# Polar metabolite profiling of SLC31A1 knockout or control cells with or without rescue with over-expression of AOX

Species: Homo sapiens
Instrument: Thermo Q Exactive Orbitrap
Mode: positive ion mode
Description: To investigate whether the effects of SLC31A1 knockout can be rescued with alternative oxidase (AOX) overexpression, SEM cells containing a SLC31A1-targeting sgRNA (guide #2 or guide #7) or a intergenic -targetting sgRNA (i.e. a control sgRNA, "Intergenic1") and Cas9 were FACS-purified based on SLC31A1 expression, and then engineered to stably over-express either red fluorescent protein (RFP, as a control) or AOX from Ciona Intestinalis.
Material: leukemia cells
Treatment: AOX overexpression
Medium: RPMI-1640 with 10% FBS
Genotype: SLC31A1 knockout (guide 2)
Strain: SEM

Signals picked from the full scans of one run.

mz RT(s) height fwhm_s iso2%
153.066 696 2.9e4 11 -
454.096 698 1.7e5 12 -
641.145 698 4.5e4 11 -
616.158 698 4.3e4 12 -
630.147 698 4.1e4 26 -
143.082 698 3.4e4 143 -
84.064 698 2.9e4 9 -
444.378 698 2.8e4 32 -
234.077 698 2.5e4 11 -
705.934 699 9.0e4 35 -
823.925 699 3.4e4 18 -
409.096 701 2.5e5 58 -
263.087 701 2.1e5 15 -
249.072 701 1.4e5 14 -
245.077 701 9.4e4 15 -
142.939 701 5.0e4 14 -
411.112 702 2.5e5 21 -
312.092 702 2.4e5 17 -
486.108 702 1.6e5 17 -
340.122 702 1.4e5 12 -
183.029 702 1.3e5 15 -
302.050 702 5.6e4 32 -
475.083 702 5.0e4 40 -
491.063 702 4.5e4 17 -
425.092 702 4.1e4 63 -
332.974 702 3.9e4 20 -
215.081 702 3.8e4 12 -
514.121 702 3.7e4 38 -
333.021 702 3.6e4 12 -
280.066 704 3.9e4 11 -
384.076 705 3.5e5 18 16
502.002 705 2.3e5 18 -
506.942 705 7.5e4 20 -
532.132 705 7.0e4 26 -
370.077 705 3.7e4 34 -
487.995 705 3.6e4 8 -
484.975 707 2.8e5 17 -
208.093 707 2.2e5 38 -
547.973 707 1.3e5 17 -
507.026 707 8.5e4 15 -
516.120 707 7.1e4 97 -
97.028 707 6.8e4 15 -
523.972 707 4.1e4 18 -
401.102 707 4.1e4 17 -
887.049 707 3.7e4 9 -
830.420 707 3.2e4 11 -
503.997 707 3.2e4 8 -
510.144 707 3.2e4 44 -
466.012 709 3.4e5 18 -
152.056 709 3.0e5 21 -
356.081 709 2.5e5 41 -
709.786 709 1.7e5 35 -
389.032 709 1.0e5 31 -
379.086 709 6.7e4 171 -
522.009 709 5.5e4 14 -
299.039 709 5.1e4 23 -
406.058 709 3.9e4 32 -
481.987 709 3.3e4 9 -
249.061 709 2.6e4 11 -
271.045 709 2.5e4 9 -
310.008 710 6.4e4 12 -
152.092 710 4.6e4 21 -
292.982 710 4.4e4 8 -
506.958 710 4.2e4 17 -
274.041 710 3.7e4 18 -
240.142 710 3.5e4 67 -
305.060 710 3.0e4 9 -
193.134 710 2.9e4 353 -
503.006 710 2.9e4 9 -
421.096 710 2.7e4 15 -
73.065 710 2.7e4 29 -
153.066 710 2.6e4 15 -
370.096 712 1.1e5 17 -
507.054 712 7.3e4 23 -
352.086 712 6.5e4 38 -
427.108 712 6.1e4 57 -
830.587 712 5.1e4 37 -
176.995 712 3.6e4 8 -
710.645 712 3.5e4 14 -
157.170 712 2.9e4 75 -
337.135 712 2.8e4 21 -
333.086 712 2.5e4 14 -
206.067 712 2.5e4 351 -
546.131 712 2.4e4 20 -
188.176 713 2.8e5 61 -
297.056 713 2.1e5 17 15
256.030 713 9.6e4 17 -
215.016 713 8.9e4 12 -
301.066 713 4.0e4 23 -
84.064 713 3.0e4 71 -
304.023 713 2.9e4 20 -
258.110 713 2.4e4 18 -
363.066 715 3.6e5 12 -
709.929 715 3.3e5 34 -
710.073 715 2.5e5 35 -
317.048 715 2.4e5 34 -
828.086 715 2.2e5 24 -
993.702 715 1.4e5 32 -
993.502 715 1.3e5 34 -
827.919 715 1.2e5 37 -
